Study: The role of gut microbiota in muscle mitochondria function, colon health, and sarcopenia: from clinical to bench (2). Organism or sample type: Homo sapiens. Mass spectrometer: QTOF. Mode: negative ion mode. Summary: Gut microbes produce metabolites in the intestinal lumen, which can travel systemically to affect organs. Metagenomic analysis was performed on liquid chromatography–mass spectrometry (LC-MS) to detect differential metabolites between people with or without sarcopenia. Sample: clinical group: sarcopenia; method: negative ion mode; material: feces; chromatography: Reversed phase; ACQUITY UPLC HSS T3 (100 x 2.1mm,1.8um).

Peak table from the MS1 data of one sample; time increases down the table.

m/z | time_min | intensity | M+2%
527.230 | 5.03 | 6.2e2 | -
492.256 | 5.03 | 6.1e2 | -
534.142 | 5.03 | 4.5e2 | -
572.115 | 5.03 | 4.5e2 | -
465.237 | 5.04 | 5.9e2 | -
464.301 | 5.04 | 5.2e2 | -
489.280 | 5.04 | 4.6e2 | -
217.850 | 5.04 | 4.3e2 | -
198.808 | 5.04 | 3.1e2 | -
192.958 | 5.05 | 6.8e2 | -
509.269 | 5.05 | 6.6e2 | -
467.300 | 5.05 | 5.5e2 | -
424.176 | 5.05 | 4.1e2 | -
222.952 | 5.06 | 8.6e2 | -
572.263 | 5.06 | 6.0e2 | -
366.174 | 5.06 | 5.4e2 | -
297.983 | 5.06 | 4.3e2 | -
193.816 | 5.06 | 4.1e2 | -
481.243 | 5.07 | 7.7e2 | -
519.306 | 5.07 | 7.3e2 | -
187.134 | 5.07 | 2.6e2 | -
209.949 | 5.07 | 1.5e3 | -
223.841 | 5.07 | 7.8e2 | -
383.152 | 5.07 | 5.3e2 | -
201.834 | 5.08 | 9.1e2 | -
601.278 | 5.08 | 6.5e2 | -
195.933 | 5.08 | 6.4e2 | -
565.321 | 5.08 | 5.2e2 | -
253.827 | 5.08 | 3.0e2 | -
125.874 | 5.09 | 4.2e2 | -
270.618 | 5.09 | 3.8e2 | -
256.822 | 5.09 | 3.6e2 | -
547.283 | 5.09 | 3.6e2 | -
478.316 | 5.10 | 9.1e2 | -
213.113 | 5.10 | 3.5e2 | -
249.978 | 5.10 | 3.4e2 | -
347.150 | 5.11 | 1.2e3 | -
542.240 | 5.11 | 3.8e2 | -
505.255 | 5.12 | 1.8e3 | 37
353.196 | 5.12 | 1.3e3 | -
567.247 | 5.12 | 7.7e2 | -
343.117 | 5.12 | 6.6e2 | -
554.257 | 5.12 | 5.2e2 | -
243.899 | 5.12 | 4.9e2 | -
179.842 | 5.12 | 3.8e2 | -
210.950 | 5.12 | 3.5e2 | -
406.114 | 5.12 | 5.2e2 | -
527.237 | 5.12 | 4.2e2 | -
430.227 | 5.12 | 3.7e2 | -
551.233 | 5.13 | 6.5e2 | -
530.258 | 5.13 | 4.4e2 | -
117.928 | 5.13 | 3.7e2 | -
520.910 | 5.13 | 2.9e2 | -
467.264 | 5.14 | 1.6e3 | -
427.269 | 5.14 | 6.1e2 | -
403.224 | 5.14 | 3.6e2 | -
164.836 | 5.15 | 1.4e3 | -
304.077 | 5.15 | 7.1e2 | -
447.204 | 5.15 | 5.5e2 | -
423.274 | 5.15 | 4.4e2 | -
390.057 | 5.15 | 4.0e2 | -
110.984 | 5.15 | 3.0e2 | -
437.972 | 5.16 | 1.2e3 | -
473.948 | 5.16 | 1.2e3 | -
351.081 | 5.16 | 1.0e3 | -
475.945 | 5.17 | 1.2e3 | -
374.087 | 5.17 | 1.1e3 | -
262.620 | 5.17 | 1.1e3 | -
439.969 | 5.17 | 8.4e2 | -
401.995 | 5.17 | 8.3e2 | -
549.353 | 5.17 | 5.2e2 | -
201.025 | 5.17 | 3.6e2 | -
477.943 | 5.17 | 3.5e2 | -
311.092 | 5.17 | 1.1e3 | -
395.209 | 5.17 | 6.6e2 | -
536.321 | 5.18 | 5.5e2 | -
198.907 | 5.18 | 5.4e2 | -
527.250 | 5.18 | 3.9e2 | -
259.816 | 5.19 | 1.7e3 | -
281.247 | 5.19 | 4.2e2 | -
166.866 | 5.19 | 4.0e2 | -
258.819 | 5.19 | 3.8e2 | -
203.832 | 5.20 | 5.5e2 | -
224.061 | 5.20 | 4.4e2 | -
241.144 | 5.20 | 3.7e2 | -
491.285 | 5.21 | 1.4e3 | -
520.326 | 5.21 | 4.8e2 | -
468.260 | 5.21 | 4.6e2 | -
222.831 | 5.21 | 4.4e2 | -
243.160 | 5.21 | 3.8e2 | -
441.240 | 5.22 | 1.2e3 | -
465.284 | 5.22 | 7.7e2 | -
568.104 | 5.22 | 4.1e2 | -
554.278 | 5.22 | 7.8e2 | -
434.099 | 5.22 | 6.4e2 | -
412.052 | 5.22 | 5.5e2 | -
467.299 | 5.22 | 4.4e2 | -
983.990 | 5.22 | 3.2e2 | -
472.045 | 5.23 | 1.7e3 | -
134.894 | 5.23 | 9.8e2 | -
516.034 | 5.23 | 6.4e2 | -
500.056 | 5.23 | 3.5e2 | -
516.932 | 5.24 | 1.7e3 | -
410.054 | 5.24 | 1.3e3 | -
450.066 | 5.24 | 9.7e2 | -
308.107 | 5.24 | 7.6e2 | -
466.088 | 5.24 | 7.1e2 | -
1096.248 | 5.24 | 6.6e2 | -
806.141 | 5.24 | 6.3e2 | -
386.822 | 5.24 | 4.6e2 | -
156.012 | 5.24 | 4.6e2 | -
743.154 | 5.24 | 3.7e2 | -
510.084 | 5.24 | 3.7e2 | -
225.981 | 5.25 | 1.8e3 | -
452.021 | 5.25 | 1.3e3 | -
705.200 | 5.25 | 1.1e3 | -
453.046 | 5.25 | 3.6e2 | -
510.942 | 5.25 | 3.4e2 | -
118.030 | 5.26 | 7.4e2 | -
341.196 | 5.27 | 4.5e2 | -
113.989 | 5.27 | 3.7e2 | -
393.063 | 5.27 | 3.6e2 | -
136.891 | 5.27 | 3.3e2 | -
498.223 | 5.27 | 2.8e2 | -
268.953 | 5.27 | 2.6e2 | -
782.364 | 5.27 | 1.7e3 | -
381.227 | 5.27 | 1.3e3 | -
507.204 | 5.27 | 1.0e3 | -
528.244 | 5.27 | 5.3e2 | -
861.324 | 5.27 | 3.2e2 | -
837.547 | 5.28 | 1.4e3 | -
550.185 | 5.28 | 9.7e2 | -
231.004 | 5.28 | 8.5e2 | -
505.253 | 5.28 | 7.7e2 | -
229.997 | 5.28 | 6.6e2 | -
492.290 | 5.28 | 5.6e2 | -
521.273 | 5.28 | 4.6e2 | -
539.321 | 5.28 | 3.7e2 | -
572.115 | 5.29 | 1.4e3 | -
571.216 | 5.29 | 4.8e2 | -
103.977 | 5.29 | 4.5e2 | -
584.298 | 5.29 | 3.7e2 | -
465.239 | 5.30 | 1.5e3 | -
527.230 | 5.30 | 1.1e3 | -
526.246 | 5.30 | 8.4e2 | -
478.316 | 5.30 | 6.5e2 | -
168.030 | 5.30 | 6.3e2 | -
581.404 | 5.30 | 6.2e2 | -
428.227 | 5.30 | 5.3e2 | -
503.266 | 5.30 | 5.1e2 | -
527.295 | 5.31 | 9.5e2 | -
489.281 | 5.31 | 8.3e2 | -
389.196 | 5.31 | 4.0e2 | -
458.274 | 5.31 | 3.4e2 | -
324.087 | 5.31 | 3.2e2 | -
222.832 | 5.31 | 3.2e2 | -
393.194 | 5.32 | 1.0e3 | -
583.292 | 5.32 | 9.0e2 | -
530.259 | 5.32 | 6.6e2 | -
193.816 | 5.32 | 5.3e2 | -
209.079 | 5.32 | 4.5e2 | -
467.264 | 5.32 | 1.7e3 | -
448.236 | 5.32 | 1.2e3 | -
429.195 | 5.32 | 4.9e2 | -
285.066 | 5.32 | 3.6e2 | -
115.077 | 5.33 | 4.9e2 | -
421.257 | 5.33 | 4.6e2 | -
243.160 | 5.34 | 4.0e2 | -
149.060 | 5.35 | 1.2e3 | -
201.802 | 5.35 | 8.8e2 | -
217.850 | 5.35 | 4.7e2 | -
253.827 | 5.35 | 4.5e2 | -
194.956 | 5.35 | 4.1e2 | -
170.886 | 5.35 | 3.4e2 | -
110.984 | 5.35 | 2.9e2 | -
527.242 | 5.35 | 2.6e2 | -
506.347 | 5.36 | 8.2e2 | -
297.983 | 5.36 | 5.4e2 | -
430.226 | 5.36 | 4.0e2 | -
317.150 | 5.36 | 3.9e2 | -
315.050 | 5.36 | 3.8e2 | -
981.015 | 5.36 | 3.0e2 | -
445.189 | 5.37 | 1.6e3 | -
215.129 | 5.37 | 3.9e2 | -
166.866 | 5.37 | 3.9e2 | -
407.175 | 5.37 | 3.7e2 | -
273.077 | 5.37 | 1.2e3 | -
381.227 | 5.37 | 5.1e2 | -
143.865 | 5.38 | 8.7e2 | -
377.090 | 5.38 | 5.8e2 | -
125.874 | 5.38 | 4.3e2 | -
210.999 | 5.38 | 3.2e2 | -
469.279 | 5.39 | 5.7e2 | -
528.244 | 5.39 | 5.1e2 | -
393.063 | 5.39 | 4.9e2 | -
271.155 | 5.39 | 3.6e2 | -
983.990 | 5.39 | 3.4e2 | -
194.928 | 5.41 | 9.3e2 | -
223.840 | 5.41 | 8.3e2 | -
141.017 | 5.41 | 7.8e2 | -
